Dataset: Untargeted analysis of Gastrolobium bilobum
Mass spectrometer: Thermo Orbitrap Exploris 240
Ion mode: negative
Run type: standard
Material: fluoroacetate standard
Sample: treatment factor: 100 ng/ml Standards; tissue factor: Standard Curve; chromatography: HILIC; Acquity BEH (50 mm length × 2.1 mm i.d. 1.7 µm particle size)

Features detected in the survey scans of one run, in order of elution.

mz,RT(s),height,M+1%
159.8868,17,3.6e4,-
65.0145,17,2.5e4,-
132.8678,17,2.6e5,-
173.9262,17,1.9e5,-
134.8652,17,1.8e5,-
213.8796,17,1.1e5,-
173.8288,17,6.4e4,-
190.8425,17,4.5e4,-
289.9021,17,4.3e4,-
165.0227,17,3.5e4,-
171.8315,17,2.2e5,-
117.9287,17,9.2e4,-
171.0121,17,9.2e4,-
294.8309,17,3.8e4,-
157.8720,17,3.8e4,-
177.0922,17,2.4e4,-
155.8741,18,5.8e4,-
273.8913,18,5.4e4,-
166.0622,18,2.9e4,-
157.0506,18,2.8e4,-
201.9061,18,2.1e5,-
114.9341,18,3.4e4,-
174.8871,18,3.0e4,-
184.9159,18,3.0e4,-
154.8688,18,2.8e4,-
214.8593,18,2.6e4,-
102.9320,18,1.9e5,-
160.9184,18,5.5e4,-
223.9001,18,4.4e4,-
245.8750,18,3.4e4,-
325.8446,18,2.4e4,-
200.8588,18,1.4e5,-
329.1243,18,6.5e4,-
219.8722,18,5.0e4,-
314.8788,18,4.9e4,-
265.1479,18,4.5e4,-
157.9009,18,1.3e5,-
104.9538,18,3.2e4,-
217.8539,18,2.9e4,-
256.8463,18,2.4e4,-
